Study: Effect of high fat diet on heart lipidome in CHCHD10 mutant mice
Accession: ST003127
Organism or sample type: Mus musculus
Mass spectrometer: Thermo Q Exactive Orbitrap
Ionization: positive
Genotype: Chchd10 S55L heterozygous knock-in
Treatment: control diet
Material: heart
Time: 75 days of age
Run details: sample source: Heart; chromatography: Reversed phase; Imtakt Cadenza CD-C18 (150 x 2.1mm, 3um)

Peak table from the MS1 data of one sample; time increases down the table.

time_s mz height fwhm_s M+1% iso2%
1646 295.9564 2.3e5 6 - -
1646 446.8874 2.1e5 9 - -
1646 662.5718 2.0e5 5 - -
1646 869.6989 2.0e5 5 77 -
1646 427.9115 2.0e5 6 45 -
1648 608.8771 3.4e5 10 - -
1648 540.8897 2.4e5 11 - -
1649 409.2712 3.6e5 11 21 -
1651 876.7990 3.0e6 5 42 -
1651 902.8144 2.8e6 5 51 -
1651 832.5822 2.7e6 4 - -
1651 833.5844 2.5e6 5 - -
1651 874.7836 2.4e6 5 37 -
1651 813.6846 2.3e6 5 48 -
1651 900.7991 2.2e6 5 65 -
1651 787.6652 2.1e6 5 - -
1651 766.5362 1.9e6 10 - -
1651 829.7974 1.7e6 4 44 -
1651 812.6542 1.7e6 5 - -
1651 759.6350 1.7e6 4 - -
1651 718.5369 1.7e6 7 - -
1651 599.5028 1.7e6 5 - -
1651 774.5979 1.3e6 7 - -
1651 848.7672 1.3e6 5 52 -
1651 850.7832 1.2e6 5 - -
1651 752.5568 1.1e6 7 - -
1651 815.6973 1.1e6 5 30 -
1651 795.6288 1.0e6 7 - -
1651 824.5525 9.8e5 5 - -
1651 785.6511 9.7e5 7 - -
1651 800.6147 8.7e5 7 - -
1651 663.4533 8.5e5 5 - -
1651 565.5651 8.3e5 4 - -
1651 898.7853 7.9e5 10 - -
1651 537.5340 7.8e5 4 - -
1651 840.5728 7.7e5 5 - -
1651 531.4066 7.7e5 5 - -
1651 776.5556 7.4e5 10 - -
1651 577.5178 7.3e5 6 - -
1651 664.4557 6.8e5 5 - -
1651 780.5878 3.7e5 6 12 -
1651 638.5708 3.4e5 6 - -
1651 602.5214 3.3e5 5 - -
1651 662.5717 3.0e5 5 - -
1651 612.5556 2.7e5 5 - -
1651 934.9056 2.7e5 5 - -
1651 610.5402 2.7e5 6 - -
1651 872.7205 2.6e5 6 - -
1651 636.5544 2.4e5 6 - -
1651 1116.7468 2.4e5 7 - -
1652 388.3420 7.7e5 196 - -
1652 603.5342 4.1e5 6 54 -
1652 838.5569 3.2e5 6 53 -
1652 779.2561 2.3e5 7 - -
1652 935.5085 2.1e5 10 - -
1652 935.3080 2.1e5 11 - -
1654 806.5679 3.9e6 9 46 -
1654 790.5719 2.3e6 6 - -
1654 764.5206 2.1e6 5 - -
1654 904.5891 2.0e6 5 49 26
1654 790.5353 1.8e6 5 52 -
1654 740.5214 1.2e6 5 - -
1654 627.5336 1.1e6 5 - -
1654 703.5737 1.1e6 5 54 -
1654 836.5441 7.3e5 6 44 -
1654 788.5461 5.3e5 6 - -
1654 754.6157 4.5e5 5 - -
1654 830.5677 3.9e5 4 50 -
1654 812.5440 3.3e5 6 - -
1654 1164.6331 2.4e5 10 - -
1654 931.7077 2.2e5 10 - -
1654 828.5439 2.1e5 4 - -
1654 935.1077 2.1e5 10 - -
1654 932.3088 2.0e5 10 - -
1654 1123.6026 2.0e5 6 - -
1656 931.9089 2.3e5 12 - -
1660 524.3714 2.3e5 12 30 -
1665 782.5697 1.0e6 5 45 -
1665 790.5735 5.6e5 5 52 15
1665 808.5843 5.4e5 5 48 -
1665 780.5521 3.2e5 5 52 -
1665 764.5227 2.2e5 5 44 -
